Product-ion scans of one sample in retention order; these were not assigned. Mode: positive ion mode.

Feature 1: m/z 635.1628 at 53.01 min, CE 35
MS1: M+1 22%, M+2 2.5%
255.0635 999
297.2066 15
387.2682 26
417.1789 50
459.1912 35
485.2121 28
503.1548 908
549.1321 38

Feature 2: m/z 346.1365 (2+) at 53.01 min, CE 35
123.9278 47
129.9996 66
245.7334 107
246.5841 586
281.6772 45
284.7254 140
300.7585 163
301.6278 999
310.1822 58
314.5018 72
336.6736 212
337.5042 529
562.3023 91
568.2727 150

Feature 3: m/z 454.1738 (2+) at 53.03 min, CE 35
310.1463 145
316.0872 34
338.2752 32
343.1203 29
373.6709 35
380.5759 999
389.5227 350
415.8576 25
416.7436 129
437.9485 248
445.4681 51
469.3248 55
598.1412 47
631.1902 24

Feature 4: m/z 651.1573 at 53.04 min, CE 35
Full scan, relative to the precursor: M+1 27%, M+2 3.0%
271.0737 999
403.2651 24
433.1751 45
475.1252 33
501.2776 13
519.1375 634
565.0950 59
607.2102 13
632.7083 11

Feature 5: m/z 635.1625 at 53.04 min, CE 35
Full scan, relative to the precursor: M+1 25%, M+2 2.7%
255.0756 999
297.2267 13
387.1794 24
417.1509 58
459.2264 33
485.1710 20
503.1470 939
549.0839 50
616.5175 11

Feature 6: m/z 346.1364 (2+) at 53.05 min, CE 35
129.9347 75
245.6834 103
246.5871 601
281.7753 56
284.7191 169
293.0936 46
300.8495 200
301.6696 999
310.1176 54
314.6310 57
336.6568 222
337.5088 590
562.2713 118
568.2165 157

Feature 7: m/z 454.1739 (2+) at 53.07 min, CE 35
310.1506 184
338.3110 35
373.7442 60
379.9220 277
380.7439 999
388.9662 125
389.7363 315
415.9378 48
416.8077 93
437.0931 81
438.1694 334
469.4232 43
566.2726 35
598.3259 62

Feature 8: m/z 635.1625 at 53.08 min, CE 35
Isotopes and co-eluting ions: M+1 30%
255.1115 999
297.1642 12
301.1008 12
387.2043 30
417.2213 55
459.1656 26
485.2215 12
503.1684 900
549.1548 36

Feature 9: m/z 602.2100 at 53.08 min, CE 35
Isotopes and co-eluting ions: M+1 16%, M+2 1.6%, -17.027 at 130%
205.0311 343
291.1431 27
327.0682 56
345.1172 129
363.0251 133
381.0363 81
435.0432 25
452.9604 999
455.3549 67
472.4004 22
473.3739 44
566.2131 41
583.5017 104
584.6177 252

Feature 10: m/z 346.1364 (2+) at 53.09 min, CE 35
130.0145 80
245.7137 130
246.5999 631
281.5858 67
283.7951 47
284.6878 169
300.8372 219
301.6266 999
310.0727 64
314.5735 59
336.6843 245
337.4945 684
562.2880 114
568.2050 186

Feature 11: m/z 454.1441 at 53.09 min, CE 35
181.0492 21
205.0984 23
308.1025 22
310.1999 179
316.0764 39
338.3253 38
372.1945 23
373.7697 66
379.9115 239
380.7405 999
437.3363 124
438.2203 359
445.1022 30
445.8047 25

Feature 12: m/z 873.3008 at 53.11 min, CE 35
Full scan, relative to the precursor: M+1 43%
271.0579 227
503.4387 83
519.2149 83
537.2354 126
564.4280 356
688.5075 111
726.2670 289
743.4702 248
744.3736 527
798.4937 107
806.7441 160
811.4352 141
855.1364 999
864.1325 184

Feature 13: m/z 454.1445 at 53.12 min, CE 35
310.1784 186
338.1064 90
364.6711 38
380.0086 374
380.7349 999
381.4143 47
388.8318 108
389.7146 406
415.9197 36
416.7654 159
437.4198 177
438.2439 529
445.0765 65
445.7903 45

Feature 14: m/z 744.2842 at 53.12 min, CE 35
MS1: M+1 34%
271.1157 40
399.3475 48
417.2471 272
418.3319 15
435.2543 48
494.2841 15
579.2694 57
597.2662 308
598.4169 26
615.2476 50
651.3066 67
708.4116 69
726.2608 999
727.2257 83

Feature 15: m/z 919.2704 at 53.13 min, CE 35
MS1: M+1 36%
270.9433 169
443.3618 57
591.9905 90
727.9232 74
771.1354 202
772.1188 519
790.3640 171
843.2984 106
877.7805 60
886.0934 85
887.3231 52
889.1158 999
900.1975 192
901.3426 557

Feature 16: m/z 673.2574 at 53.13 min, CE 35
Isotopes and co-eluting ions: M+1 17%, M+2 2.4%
312.1766 196
318.2769 192
327.2328 118
362.2433 177
364.3068 120
437.2869 134
475.3480 177
493.3087 326
522.2169 141
526.3632 125
550.3004 388
611.4316 121
629.4685 140
655.3728 999

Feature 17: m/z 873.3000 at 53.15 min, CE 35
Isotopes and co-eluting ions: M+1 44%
519.1342 344
564.5378 462
567.3975 233
682.2814 199
743.5587 516
744.3444 999
823.0825 198
828.6299 247
829.2975 212
837.5040 200
843.6576 235
854.2048 560
855.6145 542
857.1341 256

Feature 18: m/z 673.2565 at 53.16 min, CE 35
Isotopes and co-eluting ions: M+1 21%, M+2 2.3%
312.2394 196
318.1424 177
327.2256 144
362.2322 276
364.2668 148
437.2272 167
475.2841 217
493.3912 245
522.4212 149
526.3947 137
550.4371 332
611.3525 139
629.4074 241
655.3441 999

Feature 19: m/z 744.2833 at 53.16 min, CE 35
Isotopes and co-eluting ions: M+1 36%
271.1408 74
399.2679 34
417.2642 195
433.1265 34
435.2855 51
494.2792 17
579.2761 47
597.2737 275
615.2502 40
651.2927 51
669.4114 17
708.3049 81
726.2542 999
727.2831 68

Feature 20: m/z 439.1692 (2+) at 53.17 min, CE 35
301.7425 136
310.1155 237
322.2975 103
323.1754 97
364.8350 541
365.7451 714
373.8315 999
374.6803 760
400.9077 274
401.7792 134
416.4168 454
429.4487 397
430.3816 163
566.2494 168

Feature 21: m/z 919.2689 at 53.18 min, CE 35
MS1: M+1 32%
323.1369 81
566.6361 74
654.5699 64
685.4338 64
723.4911 60
753.6723 84
771.3226 497
772.4796 225
789.2294 357
790.2525 563
853.0556 88
889.1711 999
900.2542 318
901.2713 336

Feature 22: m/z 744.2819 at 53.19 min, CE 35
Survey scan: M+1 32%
399.3036 24
417.3734 127
435.2892 57
471.2384 25
568.3725 25
579.3918 50
596.6401 26
597.4035 227
614.2701 18
615.2758 43
651.3780 47
669.4301 12
708.3992 93
726.1722 999

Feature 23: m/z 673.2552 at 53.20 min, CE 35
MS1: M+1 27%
312.1915 170
318.2363 179
320.2143 128
362.1871 292
364.3329 125
475.2297 188
493.2286 235
526.2089 154
544.1924 128
550.2766 430
611.4057 146
629.3749 207
654.5020 139
655.3375 999

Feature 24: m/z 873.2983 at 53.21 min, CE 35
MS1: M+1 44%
271.1154 141
518.9856 608
529.3052 135
563.4103 179
564.2935 585
615.2656 135
625.4088 130
743.4008 159
744.3751 481
762.2454 229
798.6530 333
829.5633 261
854.2009 375
855.4388 999

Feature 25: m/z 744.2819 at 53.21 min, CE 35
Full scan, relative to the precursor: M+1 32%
271.1024 123
417.2755 119
433.1328 46
435.4324 49
471.3126 14
494.1660 16
568.2618 24
579.3272 42
597.2565 235
615.3289 49
651.2866 38
708.2961 88
726.2797 999
727.3809 62

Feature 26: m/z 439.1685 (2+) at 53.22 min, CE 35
301.7232 193
310.0876 267
323.2946 127
364.9205 565
365.7166 808
373.8087 999
374.6938 852
400.8853 233
401.7085 168
416.3872 377
429.4329 398
430.3323 293
566.2618 200
568.2514 120

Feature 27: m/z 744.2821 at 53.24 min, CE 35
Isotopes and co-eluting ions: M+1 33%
417.3132 76
435.2910 66
471.3726 26
494.2647 14
568.2886 23
579.2831 44
596.6412 28
597.3138 197
614.3815 14
615.3350 38
651.3594 36
669.4156 12
708.3396 74
726.1788 999

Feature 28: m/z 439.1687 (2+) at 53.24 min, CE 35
301.6424 176
310.0857 315
323.2374 95
364.9100 481
365.7264 726
373.8622 999
374.6767 709
400.9209 269
401.7106 183
416.4607 354
429.5163 397
430.4146 236
566.2676 177
568.2499 110

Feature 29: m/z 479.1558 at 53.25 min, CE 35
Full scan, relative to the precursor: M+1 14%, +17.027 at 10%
231.1058 323
285.1300 349
294.1727 269
316.2773 920
318.3058 177
331.2959 400
347.3337 362
401.0962 202
401.8065 228
434.2498 736
435.2932 495
459.9326 349
461.2800 999
462.5365 228

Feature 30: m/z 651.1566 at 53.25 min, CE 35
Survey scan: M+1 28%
271.0784 999
272.1563 206
403.2665 29
433.0623 47
434.2397 23
475.1473 31
476.2869 14
501.1801 14
519.1614 610
520.2443 245
565.1223 57
566.1362 26
633.2776 20

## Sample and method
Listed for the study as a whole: Petroselinum crispum, blank sample
MS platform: LTQ-FT (Thermo Fisher Scientific)
Run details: treatment: cultivation shelf grown, 34S labeled; tissue: root; organism: Petroselinum crispum; cultivar: Paramount
Study: LC-MS analysis of parsley
